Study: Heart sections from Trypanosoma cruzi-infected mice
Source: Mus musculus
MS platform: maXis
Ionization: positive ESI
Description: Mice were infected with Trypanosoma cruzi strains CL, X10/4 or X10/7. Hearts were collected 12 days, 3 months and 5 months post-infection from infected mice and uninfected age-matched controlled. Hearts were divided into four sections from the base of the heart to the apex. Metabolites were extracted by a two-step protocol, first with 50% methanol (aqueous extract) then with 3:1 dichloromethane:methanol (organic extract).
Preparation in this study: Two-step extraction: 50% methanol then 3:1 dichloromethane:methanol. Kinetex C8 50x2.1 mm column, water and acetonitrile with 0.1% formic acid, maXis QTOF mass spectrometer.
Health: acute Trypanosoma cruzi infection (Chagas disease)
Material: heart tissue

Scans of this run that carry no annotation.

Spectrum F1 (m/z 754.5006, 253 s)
86.0994 26
104.1112 2
125.0031 19
184.0762 100
185.0801 6
754.5021 2

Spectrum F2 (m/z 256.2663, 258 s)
80.0624 4
81.0726 7
83.0902 10
84.0848 20
85.0667 5
86.1019 6
95.0221 5
128.0683 5
177.1131 6
238.2567 16
239.2625 10
256.2646 100

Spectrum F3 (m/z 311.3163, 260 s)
79.0572 84
81.0737 100
83.0512 31
83.0891 85
86.0636 41
92.0530 60
93.0711 48
95.0893 68
97.0670 54
97.1044 79
107.0926 31
108.0474 39
109.1046 36
114.0954 39
149.1376 61
156.1422 40
293.2896 65
311.3170 40

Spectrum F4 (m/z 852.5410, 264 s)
86.0997 20
104.1100 2
125.0029 15
184.0763 100
185.0802 6

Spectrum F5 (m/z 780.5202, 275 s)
79.0583 4
86.0998 21
91.0573 4
93.0733 4
104.1106 2
105.0729 4
117.0729 3
125.0028 18
184.0763 100
185.0803 7
186.0805 2

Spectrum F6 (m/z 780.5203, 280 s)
79.0575 2
81.0739 3
86.1001 22
91.0578 4
93.0726 3
95.0883 3
104.1103 3
105.0728 2
125.0033 19
184.0763 100
185.0802 4

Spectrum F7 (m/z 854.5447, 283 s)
86.0996 17
125.0029 13
184.0762 100
185.0792 6

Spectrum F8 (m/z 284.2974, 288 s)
84.0835 11
85.0994 2
97.1053 14
107.0549 2
112.1155 3
119.0923 3
137.1340 3
169.0920 3
182.2025 3
200.2038 2
241.2747 4
252.2791 4
266.2874 10
282.2827 2
284.2977 100

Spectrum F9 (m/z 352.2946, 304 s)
79.0582 15
81.0593 9
82.0674 39
86.0995 99
87.1022 21
94.0690 5
95.0740 6
96.0849 8
98.9880 43
104.1085 8
105.0478 8
116.9973 6
125.0028 100
143.0096 5
184.0770 95
185.0769 8
264.2714 20
265.2799 5

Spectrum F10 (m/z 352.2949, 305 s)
79.0567 5
81.0610 10
82.0684 19
83.0851 3
86.0993 100
87.1041 4
93.0700 4
96.0839 4
98.9877 22
104.1097 19
105.0476 6
116.9982 7
125.0026 72
143.0139 11
184.0766 56
187.0735 5
264.2734 21
265.2760 15

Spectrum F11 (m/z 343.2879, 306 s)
79.0563 28
82.0694 37
86.0981 100
93.0737 18
94.0670 9
95.0770 12
96.0820 17
98.9861 20
105.1116 8
125.0025 62
135.1178 7
161.1002 14
172.0779 7
184.0775 67
264.2688 17
265.2633 11
266.2681 7
341.3600 19

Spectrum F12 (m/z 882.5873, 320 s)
86.0999 19
125.0026 14
184.0762 100
185.0789 6

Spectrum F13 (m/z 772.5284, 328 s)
79.0590 8
81.0730 9
86.0991 17
91.0569 11
93.0715 10
95.0892 6
105.0723 9
117.0714 8
119.0869 7
125.0020 16
131.0873 4
184.0762 100
341.3033 4
385.2760 14
386.2818 6
388.2615 4
627.5331 6
628.5436 8

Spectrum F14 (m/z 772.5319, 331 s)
79.0580 20
81.0739 22
86.1003 16
91.0568 12
93.0729 9
95.0885 10
105.0723 12
107.0878 6
119.0906 8
125.0023 18
184.0770 100
185.0794 11
341.3068 6
385.2757 27
386.2800 7
388.2610 6
627.5359 11
628.5381 8

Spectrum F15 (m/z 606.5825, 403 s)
81.0716 7
82.0693 44
83.0860 7
86.0985 18
94.0688 6
95.0870 8
96.0857 6
108.0826 5
109.1067 4
118.0049 5
125.0020 8
184.0750 42
250.2532 10
262.2553 100
263.2581 33
264.2692 5
280.2653 12
588.5756 10

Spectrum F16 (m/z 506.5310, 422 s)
76.0182 3
83.0883 11
85.0891 3
97.0628 3
97.1052 4
100.0809 3
101.0724 3
102.0951 7
110.1070 3
128.1099 3
165.1645 3
239.2385 4
240.2711 3
256.2664 20
257.2694 3
268.3042 75
269.3087 10
506.5344 100

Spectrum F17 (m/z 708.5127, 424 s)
147.1195 16
251.0485 24
307.1151 8
327.0801 60
328.0836 11
383.1416 58
384.1465 14
439.2043 85
440.2111 21
495.2667 100
496.2697 34
551.3303 44
552.3323 16
607.3899 35
608.3962 17
663.4558 19
664.4551 13
708.5135 14

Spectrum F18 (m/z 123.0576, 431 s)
78.0379 24
80.0518 100
83.0640 28
96.0467 24
123.0600 46

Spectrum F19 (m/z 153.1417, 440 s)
84.0518 18
110.0721 5
153.1399 100

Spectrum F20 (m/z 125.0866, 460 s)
81.0601 52
82.0562 24
83.0612 100
84.0502 45
107.0610 41
125.0854 70

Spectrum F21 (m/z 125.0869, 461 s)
82.0676 25
83.0641 79
83.9282 24
125.0906 100

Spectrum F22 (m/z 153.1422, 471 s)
83.0629 6
96.0825 8
109.0792 8
153.1425 100

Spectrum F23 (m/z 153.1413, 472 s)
82.0318 10
83.0640 20
95.0532 13
95.0873 18
97.0776 5
110.0696 13
138.1012 17
153.1416 100

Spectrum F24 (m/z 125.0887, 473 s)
80.0503 22
83.0618 86
84.0608 36
107.0643 45
125.0912 100

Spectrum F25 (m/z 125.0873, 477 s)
83.0645 100
84.0509 14
85.0643 21
107.0645 17

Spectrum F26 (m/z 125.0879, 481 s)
83.0638 100
107.0638 10
109.0700 17
125.0857 44

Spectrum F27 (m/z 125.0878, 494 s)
81.0562 36
82.0653 34
83.0627 79
107.0533 34
107.0687 36
108.0592 12
123.0610 49
125.0879 100

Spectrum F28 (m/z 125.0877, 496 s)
83.0654 84
84.0535 41
85.0599 29
107.0624 34
125.0872 100

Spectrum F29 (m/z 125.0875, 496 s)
83.0627 100
84.0636 32
85.0795 19
98.0778 18
107.0608 13
125.0899 95

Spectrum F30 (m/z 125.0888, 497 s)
80.0520 30
83.0627 100
84.0467 64
84.0660 31
92.0410 19
107.0641 62

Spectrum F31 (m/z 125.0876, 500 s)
83.0034 14
83.0633 100
84.0446 11
84.0659 26
107.0593 14
125.0910 69

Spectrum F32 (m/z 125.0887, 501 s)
79.0574 26
83.0630 100
107.0645 26
125.0874 97

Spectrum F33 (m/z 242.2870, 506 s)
118.0669 9
121.1011 10
140.0733 9
242.2853 100

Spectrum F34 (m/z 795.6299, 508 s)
79.0572 21
81.0738 36
85.1050 12
86.1003 14
91.0575 28
93.0735 29
95.0880 39
105.0476 11
105.0739 20
107.0883 17
109.1054 16
119.0882 20
121.1034 12
184.0770 57
197.0839 100
651.5365 40
652.5380 12
653.5474 22

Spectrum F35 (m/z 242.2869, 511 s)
84.0835 34
88.0808 28
100.0233 15
106.0770 26
119.0879 40
129.0512 100
223.1698 29

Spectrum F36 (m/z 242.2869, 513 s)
79.0045 11
113.0200 8
129.0526 26
130.0550 11
131.0266 11
148.1134 20
167.0800 13
169.0829 14
172.0883 20
180.1746 11
184.1010 14
196.1154 9
198.0912 12
242.2867 100

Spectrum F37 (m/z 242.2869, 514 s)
91.0601 9
122.0886 12
129.0488 6
147.0799 9
150.1025 5
151.0731 9
160.0878 8
172.9692 10
200.1224 8
223.1423 11
242.2880 100

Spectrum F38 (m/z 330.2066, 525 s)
83.0642 41
84.0472 14
107.0647 46
121.0783 9
124.0576 12
124.0947 43
148.0894 100
149.0927 11
165.1175 54
184.0828 11
189.1101 15
190.1054 13
207.1253 25
221.8830 9
230.1422 11
255.0470 11
273.1172 10
311.3094 14

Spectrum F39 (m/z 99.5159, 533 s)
74.9419 29
92.9507 15
97.0135 100

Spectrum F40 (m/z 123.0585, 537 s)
78.0356 19
80.0526 87
83.0631 12
93.9609 6
96.0460 41
96.0808 4
98.9430 8
112.9585 9
116.9748 20
123.0589 100

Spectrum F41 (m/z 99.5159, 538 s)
92.9546 8
97.0131 100
97.0468 11

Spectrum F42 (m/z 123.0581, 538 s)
80.0533 61
89.9512 9
96.0478 21
108.0568 16
115.9693 12
116.9771 10
119.9616 12
123.0579 100

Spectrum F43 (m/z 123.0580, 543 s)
80.0308 15
80.0536 100
96.0471 20
100.0083 4
123.0583 76

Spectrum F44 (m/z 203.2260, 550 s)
83.0175 11
84.0839 100
84.9605 9
98.0991 11
110.9408 8
112.1143 78
114.9544 11
115.9706 7
116.0052 9
120.9843 11
131.9778 11
143.9519 11
145.1040 12
150.0528 9
169.0393 8
170.9141 11
177.9559 8
203.2270 8

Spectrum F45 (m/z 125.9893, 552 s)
74.9779 5
84.9626 100
99.0259 7
102.9423 5
102.9734 50
120.9821 11

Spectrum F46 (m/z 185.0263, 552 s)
74.9364 15
84.9629 100
90.9489 12
98.9923 11
102.9751 11
107.0600 12
113.0220 11
116.9754 95
117.9697 11
117.9856 14
118.9696 21
119.9607 11
125.9687 12
134.9885 16
138.9511 15
140.9993 12
143.9882 13
163.0414 13

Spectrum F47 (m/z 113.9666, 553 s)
74.9406 8
89.9532 15
90.9271 4
90.9507 100
100.9459 24
108.9568 18

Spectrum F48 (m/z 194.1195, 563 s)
84.9636 13
93.9576 11
103.0631 24
103.9560 11
107.0526 100
107.9612 16
108.0545 26
108.9219 5
124.0146 15
135.0480 30
141.9597 14
151.9531 13
154.9438 17
169.9561 16
170.9569 15
175.0135 10
188.9354 20
194.1235 24

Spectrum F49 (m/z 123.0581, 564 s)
78.0379 13
80.0528 55
81.0549 5
83.0658 7
90.9518 4
96.0495 18
99.9487 3
100.9474 5
106.0284 6
108.0214 4
112.9911 2
117.9621 6
120.9802 5
123.0584 100

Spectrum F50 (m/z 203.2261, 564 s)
84.0153 4
84.0846 100
86.0991 7
97.9938 7
98.9924 7
110.9765 12
112.1137 27
129.1431 9
131.0646 6
133.0288 6
140.0743 7
144.1008 9
150.9781 7
164.9203 11
167.9986 7

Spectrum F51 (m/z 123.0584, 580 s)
78.0344 2
80.0532 73
83.0646 5
84.9663 4
96.0466 4
123.0582 100

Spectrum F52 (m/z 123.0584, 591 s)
78.0365 8
80.0531 49
96.0460 13
106.0325 4
123.0589 100

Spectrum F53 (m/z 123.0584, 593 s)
78.0371 4
80.0526 100
96.0475 13
123.0586 100

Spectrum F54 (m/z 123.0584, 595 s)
78.0377 6
80.0527 60
81.0501 2
96.0494 15
123.0581 100

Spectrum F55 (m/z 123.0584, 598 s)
80.0538 100
83.0527 8
84.0479 8
91.0063 4
96.0486 19
97.0474 5
105.0468 6
106.0364 6
123.0586 76

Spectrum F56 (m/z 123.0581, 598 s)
78.0373 9
80.0529 53
96.0462 22
123.0585 100

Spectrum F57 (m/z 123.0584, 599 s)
80.0535 81
96.0482 28
99.0058 4
105.8914 6
123.0592 100

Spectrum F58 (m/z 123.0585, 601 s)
78.0386 6
80.0533 100
96.0458 19
123.0579 89

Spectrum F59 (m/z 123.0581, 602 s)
78.0327 2
79.0463 3
80.0527 86
96.0483 13
99.0006 6
123.0582 100

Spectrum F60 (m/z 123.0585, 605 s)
78.0364 8
80.0534 87
96.0466 16
111.0367 7
123.0587 100

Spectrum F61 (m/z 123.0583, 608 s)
78.0381 21
80.0532 100
96.0489 9
106.0356 4
123.0581 96

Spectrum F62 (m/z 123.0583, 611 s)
78.0373 5
80.0524 62
96.0465 25
97.0078 15
123.0587 100

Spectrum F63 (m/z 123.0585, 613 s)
80.0524 56
95.0595 3
96.0464 30
106.0307 5
123.0595 100

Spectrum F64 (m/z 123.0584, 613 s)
78.0287 3
80.0533 64
96.0474 14
105.0435 4
123.0585 100

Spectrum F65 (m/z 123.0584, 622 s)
78.0358 5
80.0529 63
81.0555 4
96.0463 18
123.0586 100

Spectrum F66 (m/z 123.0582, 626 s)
78.0379 14
80.0525 72
83.0645 2
94.0759 3
96.0490 26
99.0099 3
103.0603 3
107.0632 3
108.0550 2
117.0161 3
123.0583 100

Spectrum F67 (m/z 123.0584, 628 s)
78.0360 8
80.0526 83
96.0444 6
97.0114 7
105.0450 5
123.0579 100

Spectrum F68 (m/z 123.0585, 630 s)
78.0353 20
80.0527 91
81.0552 4
96.0483 15
123.0578 100
